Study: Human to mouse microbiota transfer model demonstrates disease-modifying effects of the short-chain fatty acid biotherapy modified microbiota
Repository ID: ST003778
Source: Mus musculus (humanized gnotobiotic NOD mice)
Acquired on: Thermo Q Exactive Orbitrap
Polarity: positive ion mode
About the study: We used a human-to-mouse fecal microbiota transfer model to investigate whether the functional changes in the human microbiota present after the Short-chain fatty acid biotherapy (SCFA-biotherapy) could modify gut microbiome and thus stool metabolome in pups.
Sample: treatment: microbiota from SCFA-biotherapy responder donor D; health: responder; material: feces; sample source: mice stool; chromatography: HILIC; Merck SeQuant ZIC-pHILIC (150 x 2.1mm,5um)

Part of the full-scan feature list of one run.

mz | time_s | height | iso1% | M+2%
271.0816 | 457 | 1.9e8 | 14 | -
288.1082 | 457 | 5.8e7 | 13 | -
454.2943 | 457 | 2.6e7 | 24 | -
236.0923 | 457 | 1.5e7 | - | -
235.1080 | 457 | 8.3e6 | 25 | -
123.0555 | 458 | 2.2e8 | 7 | -
440.2779 | 458 | 4.3e7 | 22 | -
303.1342 | 458 | 3.0e7 | 18 | -
235.1194 | 458 | 2.5e7 | - | -
312.1082 | 458 | 2.3e7 | - | -
344.2798 | 458 | 1.8e7 | 16 | -
142.0866 | 458 | 1.3e7 | - | -
426.2622 | 458 | 1.1e7 | - | -
298.3472 | 458 | 1.0e7 | - | -
294.0976 | 458 | 9.9e6 | - | -
593.3341 | 458 | 9.5e6 | 40 | 16
382.1484 | 458 | 8.9e6 | 20 | -
281.1497 | 458 | 8.4e6 | - | -
322.1428 | 458 | 7.8e6 | - | -
266.1247 | 458 | 7.4e6 | - | -
155.0818 | 458 | 7.2e6 | - | -
127.0389 | 458 | 7.2e6 | - | -
312.1423 | 458 | 7.0e6 | - | -
342.1539 | 458 | 6.7e6 | - | -
255.1341 | 458 | 6.6e6 | - | -
160.0972 | 459 | 1.3e8 | 8 | -
240.1236 | 459 | 1.7e7 | 10 | -
309.0873 | 459 | 1.7e7 | 24 | -
154.0978 | 459 | 1.7e7 | - | -
246.1704 | 459 | 1.6e7 | 14 | -
226.1079 | 459 | 1.3e7 | - | -
127.0504 | 459 | 1.3e7 | - | -
210.1131 | 459 | 1.0e7 | 12 | -
260.1284 | 459 | 8.3e6 | - | -
310.1472 | 459 | 8.0e6 | - | -
172.0973 | 459 | 6.8e6 | - | -
443.1616 | 459 | 6.6e6 | - | -
349.1524 | 460 | 1.7e7 | 15 | -
225.1237 | 461 | 6.5e6 | - | -
273.0975 | 461 | 4.3e7 | 13 | 3
203.1396 | 461 | 2.0e7 | 9 | -
211.1335 | 461 | 1.4e7 | 13 | -
334.1646 | 461 | 1.2e7 | - | -
193.1229 | 461 | 8.0e6 | - | -
271.0606 | 462 | 1.7e7 | - | -
218.0930 | 462 | 1.2e7 | 17 | -
283.1082 | 463 | 1.4e7 | 30 | -
308.1725 | 463 | 8.0e6 | - | -
233.1499 | 463 | 7.1e6 | - | -
116.0708 | 465 | 3.8e7 | 6 | -
222.0878 | 465 | 2.0e7 | 14 | -
255.1456 | 465 | 1.6e7 | 12 | -
98.0601 | 465 | 1.4e7 | 7 | -
285.1441 | 465 | 9.7e6 | - | -
238.1191 | 465 | 7.8e6 | - | -
190.1079 | 466 | 2.3e7 | 7 | -
174.1493 | 466 | 2.1e7 | 11 | -
199.1083 | 466 | 2.1e7 | 10 | -
196.0974 | 466 | 1.7e7 | 12 | -
180.0660 | 466 | 1.2e7 | 12 | -
158.0816 | 467 | 1.7e7 | 10 | -
200.0924 | 467 | 1.4e7 | - | -
244.1185 | 467 | 1.2e7 | 11 | -
311.1605 | 467 | 1.0e7 | - | -
251.1029 | 468 | 7.5e6 | - | -
224.1033 | 470 | 2.6e7 | 13 | -
140.0821 | 470 | 1.2e7 | - | -
258.1089 | 471 | 1.6e7 | 14 | -
229.1550 | 471 | 1.5e7 | - | -
206.0929 | 471 | 9.8e6 | - | -
252.1091 | 471 | 6.6e6 | - | -
170.0928 | 472 | 1.3e7 | 7 | -
151.0618 | 473 | 1.1e7 | - | -
241.0713 | 475 | 1.2e7 | 14 | -
236.1033 | 475 | 9.3e6 | 12 | -
351.1682 | 475 | 6.7e6 | - | -
124.0395 | 476 | 2.2e8 | 7 | -
253.1187 | 476 | 8.0e6 | 13 | -
256.1297 | 478 | 1.2e7 | - | -
230.1027 | 479 | 6.9e7 | - | -
238.1079 | 480 | 6.8e6 | - | -
206.0817 | 481 | 2.5e7 | 15 | -
243.1343 | 482 | 8.4e7 | 12 | 2
111.0441 | 482 | 8.0e6 | - | -
231.1064 | 482 | 7.5e6 | - | -
418.1611 | 484 | 9.5e6 | 25 | -
189.1239 | 484 | 9.2e6 | - | -
192.0660 | 485 | 3.2e8 | 11 | 1
146.0603 | 485 | 1.2e8 | 10 | -
174.0554 | 485 | 3.0e7 | 13 | -
214.0479 | 485 | 2.2e7 | - | -
186.1242 | 487 | 4.7e7 | 9 | -
213.1237 | 487 | 1.1e7 | 11 | -
615.4040 | 488 | 1.7e7 | 37 | -
150.0917 | 489 | 1.3e7 | - | -
239.1393 | 489 | 7.8e6 | - | -
212.1035 | 490 | 4.7e7 | - | -
219.1343 | 490 | 9.4e6 | - | -
185.0926 | 491 | 2.4e7 | 10 | -
250.1078 | 491 | 1.4e7 | - | -
186.0767 | 491 | 1.1e7 | 9 | -
226.0715 | 491 | 8.7e6 | 11 | -
224.0923 | 491 | 7.9e6 | 11 | -
204.0871 | 491 | 7.2e6 | - | -
313.1390 | 491 | 7.0e6 | 18 | -
248.0922 | 492 | 1.0e7 | 12 | -
254.1027 | 495 | 1.5e7 | 11 | -
178.0901 | 496 | 1.1e8 | 7 | 5
227.1031 | 496 | 5.7e7 | - | -
297.1446 | 496 | 2.2e7 | 14 | -
198.0767 | 496 | 1.1e7 | - | -
113.0711 | 496 | 1.0e7 | - | -
133.0974 | 498 | 5.6e7 | 5 | -
176.0922 | 499 | 6.9e6 | - | -
128.0821 | 499 | 1.1e7 | - | -
170.0816 | 502 | 2.3e7 | 9 | -
218.1028 | 502 | 1.4e7 | 8 | -
219.0870 | 502 | 8.6e6 | - | -
336.1560 | 508 | 1.5e7 | 19 | -
283.1412 | 509 | 1.1e7 | - | -
256.0821 | 511 | 9.4e6 | - | -
152.0710 | 511 | 7.8e6 | - | -
238.0716 | 512 | 1.9e7 | 12 | -
192.0885 | 512 | 1.4e7 | 10 | -
234.0989 | 514 | 1.7e7 | - | -
116.0708 | 515 | 6.8e7 | - | -
375.1922 | 516 | 8.1e6 | 22 | -
264.1346 | 518 | 1.2e7 | 13 | -
319.1292 | 518 | 9.6e6 | - | -
134.0814 | 518 | 6.7e6 | - | -
190.0504 | 519 | 2.9e7 | 11 | -
245.0595 | 519 | 1.4e7 | 12 | 6
248.1136 | 519 | 1.1e7 | - | -
250.1189 | 519 | 1.0e7 | - | -
270.0967 | 519 | 7.8e6 | - | -
242.1141 | 521 | 1.8e7 | - | -
251.1023 | 521 | 7.7e6 | - | -
214.1192 | 521 | 7.6e6 | - | -
272.1250 | 521 | 6.8e6 | 13 | -
220.1184 | 522 | 3.1e7 | 10 | -
204.1236 | 522 | 1.3e7 | 11 | -
158.0928 | 522 | 1.3e7 | 7 | -
188.0923 | 522 | 1.2e7 | - | -
98.0601 | 522 | 1.2e7 | - | -
160.1336 | 523 | 8.9e7 | 9 | -
175.0831 | 523 | 7.5e6 | - | -
229.1187 | 525 | 8.3e7 | 10 | -
286.1407 | 527 | 1.8e7 | - | -
256.1181 | 527 | 8.9e6 | - | -
172.0972 | 529 | 2.7e7 | 8 | -
126.0552 | 529 | 2.2e7 | - | -
229.0985 | 529 | 7.4e6 | - | -
222.1163 | 531 | 4.0e7 | 11 | 6
171.0769 | 531 | 1.1e7 | 9 | -
215.1394 | 533 | 6.6e6 | - | -
285.1565 | 534 | 2.1e7 | 12 | -
306.1451 | 534 | 1.7e7 | 15 | -
257.1133 | 534 | 1.5e7 | - | -
227.1395 | 537 | 1.0e7 | 12 | -
260.0922 | 538 | 6.5e6 | - | -
300.1203 | 539 | 8.1e6 | 18 | -
196.0974 | 541 | 1.6e7 | 12 | -
281.1498 | 542 | 8.0e6 | 19 | -
269.1249 | 543 | 1.6e7 | - | -
230.1501 | 543 | 9.0e6 | 9 | -
130.1593 | 543 | 6.9e6 | - | -
230.0485 | 545 | 9.4e6 | - | -
263.1239 | 545 | 8.2e6 | - | -
308.1972 | 545 | 6.5e6 | 19 | -
264.0982 | 548 | 2.2e7 | 14 | -
226.1289 | 549 | 6.6e6 | - | -
258.1453 | 550 | 8.5e6 | - | -
180.1024 | 552 | 1.4e8 | 12 | -
269.1129 | 553 | 9.7e6 | - | -
209.1036 | 554 | 1.2e7 | - | -
150.1128 | 555 | 1.8e7 | 7 | -
231.0845 | 555 | 1.6e7 | 11 | -
254.1389 | 556 | 9.4e6 | - | -
284.1247 | 556 | 6.8e6 | 14 | -
294.1553 | 557 | 1.1e7 | - | -
373.2335 | 557 | 6.9e6 | 22 | -
215.1030 | 558 | 1.5e8 | 10 | -
238.1190 | 558 | 2.1e7 | 12 | -
136.0620 | 558 | 2.1e7 | 14 | -
237.0852 | 558 | 1.1e7 | - | -
197.0927 | 558 | 7.8e6 | - | -
154.0865 | 558 | 7.1e6 | - | -
240.0982 | 559 | 1.4e7 | 13 | -
275.0754 | 559 | 1.3e7 | - | -
137.0460 | 559 | 2.8e8 | 6 | -
253.0934 | 559 | 2.6e7 | - | -
271.1293 | 559 | 1.3e7 | - | -
616.1873 | 559 | 1.1e7 | - | -
214.1080 | 561 | 1.3e7 | - | -
268.1182 | 562 | 1.4e7 | - | -
450.1610 | 562 | 1.2e7 | - | -
156.0659 | 562 | 8.8e6 | 11 | -
158.0816 | 562 | 7.3e6 | - | -
241.1551 | 565 | 7.7e7 | 13 | -
273.1448 | 565 | 3.4e7 | 14 | -
176.0922 | 565 | 8.9e6 | - | -
262.1654 | 566 | 7.1e6 | 19 | -
278.0888 | 567 | 8.5e6 | - | -
146.0814 | 568 | 2.1e7 | 7 | -
187.0718 | 568 | 1.4e7 | - | -
216.1347 | 569 | 6.5e6 | - | -
325.1515 | 569 | 7.0e6 | - | -
258.1087 | 570 | 1.9e7 | - | -
229.1549 | 572 | 5.1e8 | 12 | 1
166.0728 | 572 | 3.3e7 | 7 | -
112.0394 | 573 | 1.0e7 | - | -
114.0663 | 575 | 9.1e6 | - | -
328.1608 | 575 | 8.6e6 | - | -
281.1498 | 576 | 1.5e7 | 17 | -
158.1179 | 576 | 1.4e7 | - | -
206.1028 | 577 | 4.2e7 | 9 | -
141.0661 | 578 | 1.3e8 | 7 | 1
213.1237 | 578 | 8.2e6 | - | -
228.0868 | 578 | 6.7e6 | - | -
144.0658 | 579 | 1.1e7 | - | -
239.1142 | 579 | 7.5e6 | - | -
256.0819 | 580 | 2.8e7 | 14 | -
258.1336 | 580 | 9.2e6 | - | -
294.1813 | 580 | 7.6e6 | - | -
200.1036 | 583 | 2.1e7 | - | -
247.1083 | 585 | 7.3e6 | - | -
271.1406 | 587 | 1.6e8 | 12 | -
174.0765 | 587 | 1.4e7 | 15 | -
174.1129 | 587 | 1.2e7 | 9 | -
154.0978 | 588 | 1.1e7 | 9 | -
190.1078 | 589 | 2.1e7 | - | -
143.0818 | 589 | 1.3e7 | 8 | -
392.1817 | 593 | 6.8e6 | 33 | -
166.0866 | 595 | 3.0e8 | 10 | 1
120.0810 | 595 | 8.3e7 | 10 | -
176.1139 | 595 | 1.7e7 | - | -
158.0926 | 595 | 7.2e6 | - | -
186.0878 | 596 | 2.2e7 | 7 | -
217.1187 | 596 | 1.3e7 | - | -
369.1656 | 597 | 1.4e7 | 20 | -
233.1500 | 598 | 2.5e7 | 12 | -
237.1238 | 600 | 1.4e7 | 13 | -
255.1342 | 601 | 3.5e7 | - | -
200.0923 | 601 | 2.5e7 | 10 | -
267.1342 | 602 | 1.3e8 | 15 | 2
226.0387 | 602 | 7.2e6 | - | -
259.1291 | 608 | 4.0e7 | 10 | -
224.1145 | 608 | 8.6e6 | - | -
334.0923 | 609 | 7.5e6 | 20 | -
159.0280 | 609 | 6.7e6 | - | -
137.0460 | 610 | 1.8e8 | 6 | -
242.1027 | 610 | 1.5e7 | 13 | -
114.0663 | 610 | 7.0e6 | - | -
364.1365 | 612 | 1.5e7 | 17 | -
226.1077 | 613 | 2.4e7 | 8 | -
307.1321 | 614 | 7.8e6 | - | -
112.0506 | 615 | 2.2e8 | 5 | -
228.0981 | 615 | 9.1e7 | 10 | -
455.1890 | 615 | 6.6e7 | 23 | 6
245.1499 | 615 | 1.1e7 | 12 | -
198.0878 | 616 | 4.3e7 | 9 | -
284.1363 | 616 | 9.4e6 | - | -
244.1294 | 616 | 6.6e6 | - | -
431.1783 | 617 | 8.6e6 | 28 | -
196.0975 | 618 | 1.0e7 | - | -
174.0224 | 621 | 4.2e7 | 7 | 4
255.1455 | 621 | 1.0e7 | - | -
212.1038 | 621 | 7.4e6 | 12 | -
115.0867 | 621 | 6.9e6 | - | -
244.1181 | 622 | 1.3e7 | - | -
144.1022 | 625 | 2.7e7 | - | -
160.0741 | 626 | 2.9e7 | 16 | -
319.1394 | 627 | 2.2e7 | 14 | -
287.1237 | 627 | 1.2e7 | - | -
299.1237 | 627 | 9.6e6 | 13 | -
140.0708 | 628 | 7.4e7 | 8 | -
272.1128 | 628 | 1.4e7 | 14 | -
315.1667 | 631 | 5.7e7 | 17 | 3
86.0965 | 631 | 7.6e6 | - | -
132.1021 | 632 | 1.2e8 | 7 | -
139.1193 | 632 | 1.8e7 | - | -
130.0500 | 632 | 8.3e6 | - | -
335.1815 | 633 | 5.4e7 | 18 | 3
366.1659 | 633 | 1.5e7 | 19 | -
342.1984 | 633 | 8.7e6 | 31 | -
204.0870 | 634 | 1.3e9 | 9 | 1
254.1139 | 634 | 4.8e7 | 12 | -
429.1483 | 634 | 3.3e7 | 19 | -
160.0972 | 634 | 9.1e6 | - | -
226.0690 | 635 | 1.9e8 | 9 | 1
192.1387 | 635 | 8.2e6 | - | -
347.0952 | 635 | 7.3e6 | - | -
186.0765 | 636 | 1.4e8 | 10 | 1
168.0659 | 636 | 2.1e7 | - | -
204.1229 | 636 | 1.7e7 | - | -
228.0507 | 636 | 1.6e7 | 11 | -
210.0876 | 636 | 1.4e7 | - | -
342.1394 | 637 | 2.5e7 | 13 | -
194.0853 | 637 | 1.0e7 | - | -
204.0671 | 637 | 9.5e6 | - | -
141.0661 | 638 | 3.9e7 | 7 | -
123.0555 | 638 | 7.5e6 | - | -
234.0988 | 638 | 2.3e7 | 11 | -
262.1289 | 643 | 1.2e7 | - | -
189.0874 | 643 | 7.4e6 | - | -
227.1394 | 643 | 7.1e6 | 13 | -
162.0764 | 644 | 9.0e6 | - | -
343.1621 | 644 | 8.9e6 | - | -
182.0817 | 646 | 1.2e8 | 10 | 1
159.0767 | 646 | 1.1e7 | - | -
261.0953 | 646 | 7.5e6 | - | -
230.1138 | 647 | 2.7e7 | - | -
144.0658 | 647 | 1.4e7 | 10 | -
217.0977 | 647 | 9.7e6 | - | -
261.1445 | 647 | 8.6e6 | - | -
290.1238 | 648 | 7.6e6 | - | -
232.1185 | 648 | 6.7e6 | - | -
208.0609 | 649 | 6.2e8 | 11 | 1
437.0960 | 649 | 1.1e7 | 19 | -
167.0819 | 649 | 6.5e6 | - | -
162.0553 | 650 | 1.2e8 | 10 | -
190.0504 | 650 | 3.0e7 | 11 | -
137.0460 | 651 | 1.3e8 | 6 | -
269.0884 | 651 | 9.9e7 | - | -
230.0428 | 651 | 7.0e7 | 11 | 2
291.0704 | 652 | 2.4e7 | 10 | -
290.0864 | 653 | 7.8e6 | - | -
152.0570 | 655 | 7.7e7 | 6 | -
130.0865 | 655 | 1.4e7 | - | -
218.1027 | 655 | 1.4e7 | 12 | -
270.0924 | 655 | 1.1e7 | - | -
268.1045 | 656 | 6.2e7 | 8 | -
182.0929 | 656 | 2.1e7 | 9 | -
274.1403 | 656 | 1.7e7 | - | -
339.1544 | 656 | 7.1e6 | 22 | -
168.0659 | 657 | 1.9e7 | 10 | -
307.1406 | 657 | 3.1e7 | 15 | -
301.1513 | 658 | 2.7e7 | 14 | -
198.0767 | 659 | 1.5e7 | - | -
132.1022 | 661 | 5.7e7 | 7 | -
118.0865 | 662 | 1.2e8 | 5 | -
139.1193 | 662 | 1.2e7 | - | -
260.1496 | 662 | 7.0e6 | - | -
288.1077 | 663 | 1.3e7 | 17 | -
216.0871 | 663 | 8.1e6 | - | -
243.1231 | 663 | 7.2e6 | - | -
258.1090 | 664 | 8.2e6 | 11 | -
174.1242 | 666 | 1.5e7 | 9 | 26
161.0925 | 667 | 3.8e7 | 8 | -
303.1552 | 667 | 7.2e6 | 10 | -
173.0926 | 669 | 1.6e7 | - | -
184.0718 | 669 | 1.4e7 | 7 | -
139.0505 | 669 | 1.1e7 | - | -
176.0922 | 669 | 6.7e6 | - | -
290.1432 | 670 | 2.1e7 | 14 | -
204.0331 | 672 | 9.7e6 | - | -
374.1566 | 672 | 6.5e6 | - | -
289.1398 | 673 | 1.6e8 | - | -
311.1217 | 673 | 5.1e7 | 14 | -
219.1344 | 674 | 1.2e7 | 12 | -
206.0462 | 676 | 2.0e7 | - | -
144.6181 | 676 | 1.3e7 | - | -
288.2286 | 676 | 7.7e6 | 23 | -
184.0643 | 677 | 2.8e8 | 5 | 5
154.0502 | 677 | 4.0e7 | 8 | -
128.0708 | 678 | 8.8e6 | 8 | -
160.0608 | 678 | 1.9e7 | 8 | -
260.1131 | 678 | 1.1e7 | - | -
144.1022 | 678 | 1.0e7 | - | -
333.1158 | 679 | 7.3e6 | - | -
133.0320 | 681 | 1.6e7 | 6 | -
150.0587 | 682 | 8.7e7 | 5 | -
170.0816 | 682 | 2.8e7 | 9 | -
216.0984 | 682 | 7.2e6 | - | -
174.1129 | 686 | 5.8e7 | 9 | -
302.1353 | 686 | 2.1e7 | 15 | -
157.0612 | 687 | 1.1e8 | 6 | 1
307.1655 | 687 | 1.4e7 | 19 | -
283.1289 | 688 | 9.3e6 | - | -
111.0442 | 688 | 8.7e6 | - | -
327.1671 | 690 | 2.1e7 | - | -
174.0766 | 690 | 7.2e6 | - | -
188.0923 | 693 | 3.1e7 | 12 | -
186.1130 | 694 | 1.2e7 | - | -
218.1288 | 696 | 9.1e6 | - | -
186.0767 | 696 | 7.0e6 | - | -
258.1815 | 697 | 1.3e8 | 13 | 1
187.1083 | 697 | 2.5e7 | 10 | -
205.0978 | 697 | 2.3e7 | - | -
345.1775 | 697 | 1.4e7 | 18 | -
188.0712 | 697 | 1.1e7 | - | -
290.1238 | 697 | 1.0e7 | 13 | -
261.1448 | 697 | 8.9e6 | 11 | -
295.1655 | 699 | 1.3e7 | 15 | -
189.1238 | 699 | 4.0e8 | 9 | 1
162.1128 | 699 | 8.0e7 | 8 | 1
130.0501 | 699 | 2.2e7 | 6 | -
204.1348 | 700 | 5.5e7 | 9 | 1
204.0872 | 701 | 2.4e7 | - | -
244.0796 | 701 | 1.5e7 | 10 | -
